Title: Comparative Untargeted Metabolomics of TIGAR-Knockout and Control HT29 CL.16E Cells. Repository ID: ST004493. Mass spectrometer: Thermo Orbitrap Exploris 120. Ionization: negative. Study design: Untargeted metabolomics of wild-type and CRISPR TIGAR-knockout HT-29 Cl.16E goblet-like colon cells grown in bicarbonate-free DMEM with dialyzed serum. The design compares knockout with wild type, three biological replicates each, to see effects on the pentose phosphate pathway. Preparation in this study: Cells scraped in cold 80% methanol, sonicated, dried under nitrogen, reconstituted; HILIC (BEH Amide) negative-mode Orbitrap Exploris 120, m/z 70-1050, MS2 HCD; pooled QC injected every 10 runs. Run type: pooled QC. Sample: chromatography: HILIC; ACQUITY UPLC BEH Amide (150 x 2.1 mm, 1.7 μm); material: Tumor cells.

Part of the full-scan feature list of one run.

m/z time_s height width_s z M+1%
369.024 310 1.2e5 2 - -
391.978 310 9.2e4 1 - -
174.937 311 3.5e5 2 - -
267.029 311 2.5e5 2 - -
252.915 311 2.3e5 1 - -
311.019 311 2.0e5 2 - -
280.013 311 1.3e5 3 - -
307.024 311 1.2e5 6 - -
295.024 311 1.0e5 7 - -
360.050 311 9.4e4 3 - -
240.871 311 5.7e5 2 - -
312.856 311 5.6e5 1 - -
326.066 311 4.1e5 3 1 12
310.855 311 4.1e5 1 - -
238.870 311 4.0e5 2 - -
291.083 311 4.0e5 1 - -
237.871 311 3.7e5 2 - -
203.067 311 3.6e5 3 - -
309.856 311 3.4e5 2 - -
226.996 311 3.4e5 3 - -
306.857 311 3.3e5 2 - -
234.872 311 3.1e5 2 - -
317.099 311 3.1e5 3 1 13
195.906 311 2.8e5 6 1 12
311.856 311 2.5e5 2 - -
209.030 311 2.4e5 6 - -
163.025 311 2.3e5 7 - -
242.873 311 2.2e5 2 - -
314.858 311 2.2e5 2 - -
236.870 311 2.2e5 2 - -
308.855 311 2.1e5 2 - -
239.871 311 2.0e5 2 - -
207.015 311 1.4e5 11 - -
293.045 311 1.3e5 4 - -
260.089 311 1.2e5 2 - -
160.038 311 1.2e5 2 - -
196.903 311 9.6e4 6 - -
321.041 311 8.6e4 5 - -
318.040 311 8.4e4 6 - -
333.059 311 3.6e5 4 1 11
272.053 311 3.1e5 3 - -
268.058 311 2.6e5 3 - -
257.007 311 1.7e5 6 - -
308.056 311 1.6e5 3 - -
213.017 311 1.4e5 3 - -
236.988 311 1.3e5 4 - -
290.045 311 1.2e5 4 - -
185.057 311 1.2e5 3 - -
386.033 311 1.2e5 4 - -
167.046 311 1.2e5 3 - -
377.066 311 1.0e5 3 - -
192.911 311 9.0e4 6 - -
176.895 311 8.8e4 6 - -
236.953 311 8.4e4 6 - -
188.962 311 8.3e4 3 - -
212.033 311 7.5e4 4 - -
164.039 312 5.8e5 8 - -
281.550 312 5.0e5 5 - -
252.063 312 2.9e5 5 1 13
195.051 312 2.6e5 5 - -
178.984 312 1.2e5 5 - -
172.958 312 6.4e5 6 - -
232.925 312 1.3e5 6 - -
174.041 312 1.1e5 3 - -
176.843 312 7.3e4 4 - -
256.040 313 2.4e5 4 1 12
350.102 313 2.3e5 3 1 12
258.055 313 2.2e5 4 - -
242.078 313 9.6e4 5 - -
193.035 313 9.2e4 5 - -
190.036 313 7.7e4 4 - -
302.045 313 4.9e5 5 - -
225.008 313 2.6e5 3 - -
284.054 313 1.9e5 3 - -
180.078 313 1.3e5 4 - -
171.911 313 9.4e4 4 - -
160.062 313 5.7e5 3 1 9
272.883 313 2.2e5 6 - -
353.077 313 1.9e5 3 - -
288.950 313 1.7e5 6 - -
240.063 313 8.1e4 6 - -
154.012 314 5.7e5 3 1 5
336.051 314 3.7e5 5 - -
229.083 314 3.0e5 2 1 11
395.087 314 1.6e5 3 1 23
231.015 314 1.3e5 3 - -
194.005 314 6.8e4 3 - -
285.073 314 1.8e5 2 - -
169.986 314 1.2e5 3 - -
309.946 314 9.7e4 3 - -
239.007 314 8.4e4 7 - -
187.072 314 6.8e4 2 - -
309.040 314 5.1e5 2 1 14
259.022 314 3.1e5 3 - -
296.056 314 2.9e5 3 - -
231.968 314 2.2e5 2 - -
258.073 314 1.1e5 5 - -
270.939 314 8.7e4 4 - -
292.061 314 7.5e4 3 - -
294.071 314 6.8e4 3 - -
